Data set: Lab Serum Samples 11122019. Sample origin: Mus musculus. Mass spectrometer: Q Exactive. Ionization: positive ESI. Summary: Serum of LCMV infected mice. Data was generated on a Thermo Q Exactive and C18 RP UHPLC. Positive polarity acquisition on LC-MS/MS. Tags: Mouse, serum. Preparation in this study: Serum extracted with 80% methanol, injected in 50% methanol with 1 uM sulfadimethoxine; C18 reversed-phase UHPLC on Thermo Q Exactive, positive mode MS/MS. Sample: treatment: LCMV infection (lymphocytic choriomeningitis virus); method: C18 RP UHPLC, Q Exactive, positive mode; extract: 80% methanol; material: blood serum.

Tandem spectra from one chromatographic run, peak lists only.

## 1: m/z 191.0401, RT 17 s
x 62.982, y 5; x 132.987, y 1; x 173.030, y 22; x 191.040, y 100

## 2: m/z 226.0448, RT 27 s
x 70.048, y 3; x 104.135, y 4; x 112.051, y 28; x 155.972, y 4; x 180.065, y 8; x 226.046, y 100

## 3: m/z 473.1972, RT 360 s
x 136.931, y 4; x 151.899, y 2; x 154.941, y 13; x 172.952, y 23; x 190.963, y 9; x 210.968, y 16; x 228.979, y 23; x 281.138, y 3; x 319.194, y 24; x 336.786, y 3; x 337.206, y 19; x 417.170, y 5; x 455.187, y 35; x 473.198, y 100

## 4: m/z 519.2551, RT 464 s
x 62.983, y 4; x 87.978, y 65; x 105.004, y 100; x 148.009, y 75; x 191.015, y 46; x 373.212, y 96; x 381.787, y 4

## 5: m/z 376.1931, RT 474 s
x 331.136, y 7; x 333.151, y 19; x 335.167, y 100

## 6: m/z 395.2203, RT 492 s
x 116.972, y 37; x 131.000, y 18; x 158.995, y 25; x 173.011, y 40; x 174.990, y 53; x 177.006, y 31; x 185.011, y 18; x 187.026, y 22; x 189.006, y 68; x 191.021, y 23; x 203.021, y 20; x 313.167, y 40; x 331.178, y 100; x 349.188, y 67

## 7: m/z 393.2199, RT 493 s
x 307.135, y 14; x 309.151, y 26; x 311.166, y 21; x 327.161, y 13; x 329.177, y 100; x 347.188, y 37; x 352.193, y 7

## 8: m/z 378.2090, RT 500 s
x 331.136, y 5; x 333.151, y 11; x 335.167, y 54; x 337.182, y 100; x 353.177, y 8; x 355.193, y 78; x 378.206, y 8

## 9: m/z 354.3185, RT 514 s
x 61.011, y 21; x 71.086, y 21; x 75.027, y 23; x 77.006, y 19; x 79.022, y 46; x 93.037, y 65; x 95.016, y 100; x 107.053, y 11; x 117.073, y 55; x 121.068, y 9; x 131.089, y 52; x 135.084, y 10; x 313.292, y 28; x 331.303, y 33

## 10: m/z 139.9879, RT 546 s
x 57.936, y 19; x 74.097, y 7; x 98.962, y 7; x 116.972, y 100; x 139.988, y 6

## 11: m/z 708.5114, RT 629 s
x 57.071, y 16; x 327.079, y 10; x 383.141, y 40; x 439.204, y 63; x 495.266, y 100; x 551.327, y 37; x 607.392, y 35; x 663.457, y 18

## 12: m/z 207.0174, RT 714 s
x 115.964, y 100; x 116.972, y 7; x 133.975, y 45; x 156.990, y 6; x 165.991, y 7; x 184.001, y 12

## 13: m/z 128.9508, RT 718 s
x 59.931, y 14; x 77.002, y 10; x 85.007, y 71; x 86.007, y 100; x 94.013, y 10; x 95.012, y 9; x 111.969, y 28; x 118.968, y 13; x 122.019, y 6
